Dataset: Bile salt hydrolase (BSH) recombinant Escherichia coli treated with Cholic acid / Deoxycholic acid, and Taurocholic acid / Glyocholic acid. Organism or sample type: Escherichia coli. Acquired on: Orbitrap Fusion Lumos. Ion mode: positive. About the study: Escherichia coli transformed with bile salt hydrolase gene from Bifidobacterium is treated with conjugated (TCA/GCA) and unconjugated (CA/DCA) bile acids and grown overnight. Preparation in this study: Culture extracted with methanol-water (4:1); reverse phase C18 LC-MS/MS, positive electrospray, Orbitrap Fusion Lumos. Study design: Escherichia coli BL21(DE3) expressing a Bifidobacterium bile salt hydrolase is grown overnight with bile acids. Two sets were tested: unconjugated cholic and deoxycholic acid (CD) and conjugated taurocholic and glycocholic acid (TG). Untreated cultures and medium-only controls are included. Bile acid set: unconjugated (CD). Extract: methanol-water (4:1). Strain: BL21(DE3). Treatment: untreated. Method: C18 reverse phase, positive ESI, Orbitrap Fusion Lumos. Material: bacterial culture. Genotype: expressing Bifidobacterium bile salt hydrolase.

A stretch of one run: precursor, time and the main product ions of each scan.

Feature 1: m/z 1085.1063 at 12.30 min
227.1026(26);344.1817(95);409.2448(18);455.2656(18);583.3240(59);638.3507(38);848.4517(21);926.4981(100);927.5013(37);1032.6080(49)

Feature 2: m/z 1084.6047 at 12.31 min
227.1025(16);344.1817(77);455.2662(13);519.2916(17);583.3244(50);638.3505(25);848.4492(19);926.4982(100);933.5436(14);1032.6089(56)

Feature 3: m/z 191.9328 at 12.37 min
64.9272(44);83.0746(21);100.0241(20);118.0349(32);123.0139(22);123.9642(100);128.0193(55);128.0560(19);146.0299(57);146.9802(30)

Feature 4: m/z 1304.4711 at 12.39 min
564.1337(15);636.1903(14);649.2463(20);667.2567(20);747.2238(15);762.3308(14);863.2104(56);878.3179(22);976.2941(100);1075.3622(62)

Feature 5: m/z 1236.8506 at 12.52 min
235.1480(7);271.1691(11);317.2263(10);335.2368(31);353.2474(88);371.2580(40);389.2686(69);424.3057(100);795.5403(9);813.5505(63)

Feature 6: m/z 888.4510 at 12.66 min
148.0677(10);148.0728(11);148.0783(19);148.0841(18);148.0892(10);148.0952(8);229.1547(39);286.1756(10);359.1607(9);383.2291(100)

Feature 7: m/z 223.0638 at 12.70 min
55.9453(49);112.9666(61);148.0683(45);148.0742(44);148.0796(83);148.0853(67);148.0906(55);158.9721(73);209.0115(61);223.0633(100)

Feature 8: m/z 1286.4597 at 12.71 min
406.0596(25);413.8729(25);564.1332(23);649.2452(28);845.2015(46);860.3055(30);958.2835(100);959.3768(26);1057.3539(74);1173.4730(25)

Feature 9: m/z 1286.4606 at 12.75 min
391.1615(19);520.2037(25);520.2508(19);711.9564(20);733.6708(19);845.1989(59);958.2831(100);959.3721(26);1057.3536(63);1181.1862(19)

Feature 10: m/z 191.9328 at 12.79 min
63.9469(18);64.9272(29);118.0347(33);123.9642(100);128.0191(42);133.1341(22);146.0299(36);146.9802(29);155.8624(18)

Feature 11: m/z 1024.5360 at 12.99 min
245.1133(18);295.1654(49);314.1861(23);355.1608(11);392.2182(41);511.2934(16);539.2864(57);583.3241(46);652.3699(100);780.4294(31)

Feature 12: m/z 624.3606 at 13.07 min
148.0689(5);148.0746(7);148.0806(12);148.0865(8);148.0920(6);148.0977(4);229.1546(100);283.1288(11)

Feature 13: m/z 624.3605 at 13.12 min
229.1546(100);283.1290(18);396.2140(6)

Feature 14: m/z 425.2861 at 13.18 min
240.2320(100);241.2354(24);242.2386(27);425.2869(16)

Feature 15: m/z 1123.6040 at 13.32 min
148.0765(18);148.0820(24);295.1652(44);344.1817(28);392.2180(34);511.2919(17);539.2866(72);583.3240(53);652.3698(100);780.4284(34)

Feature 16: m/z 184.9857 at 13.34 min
57.9348(16);58.9426(13);116.9718(70);117.9796(100);120.9649(15);148.0763(12);148.0820(17);148.0874(11);148.0928(10);161.9695(15)

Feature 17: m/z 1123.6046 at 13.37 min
295.1653(52);314.1862(19);344.1817(27);392.2182(36);472.2403(19);511.2910(19);539.2863(78);583.3243(52);652.3702(100);780.4288(25)

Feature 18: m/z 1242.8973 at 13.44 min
337.2525(5);355.2631(99);373.2738(72);391.2842(5);426.3214(48);799.5715(13);817.5822(100)

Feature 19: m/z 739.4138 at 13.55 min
148.0786(27);148.0844(23);148.0898(15);206.0570(22);229.1558(100);273.1360(37);301.1311(21);398.1846(32);439.2934(28);511.2693(20)

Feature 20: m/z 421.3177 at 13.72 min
376.2597(12);377.2630(100)

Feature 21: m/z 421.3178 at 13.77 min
376.2596(11);377.2631(100)

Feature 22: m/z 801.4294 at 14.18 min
148.0746(22);148.0801(34);148.0854(26);148.0906(21);229.1547(100);268.0717(33);335.1501(32);363.1452(48);439.2918(28);460.1987(30)

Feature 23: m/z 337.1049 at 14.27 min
156.0213(2);249.2123(2);318.9794(2);337.1045(100)

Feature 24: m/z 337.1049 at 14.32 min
148.0643(6);148.0689(8);148.0734(10);148.0783(13);148.0834(14);148.0882(9);148.0928(9);148.0977(6);319.2419(8);337.1046(100)

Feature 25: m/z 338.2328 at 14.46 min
91.0573(5);181.0495(15);209.1173(16);219.1017(4);237.1120(100);266.9991(7);283.0304(12);293.1746(52);297.1065(5);299.0616(60)

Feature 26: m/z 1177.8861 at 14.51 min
339.2683(9);357.2789(100);375.2896(16);767.5823(7);785.5930(24)

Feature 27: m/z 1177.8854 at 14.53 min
339.2683(9);340.2717(8);357.2788(100);358.2822(89);359.2854(23);375.2895(15);376.2928(13);785.5922(6);786.5956(19);787.5989(23)

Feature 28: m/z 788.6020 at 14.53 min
339.2682(5);340.2716(9);341.2748(6);342.2781(5);357.2788(46);358.2821(100);359.2854(80);360.2883(25);376.2932(7);377.2965(5)

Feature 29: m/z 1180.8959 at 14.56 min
340.2717(9);357.2788(80);358.2822(100);359.2854(49);375.2896(13);376.2927(14);377.2959(9);786.5959(14);787.5989(21);788.6010(18)

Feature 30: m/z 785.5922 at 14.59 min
148.0759(6);148.0844(6);339.2683(6);340.2719(11);341.2751(6);357.2788(72);358.2821(100);359.2853(47);376.2926(7);377.2953(5)
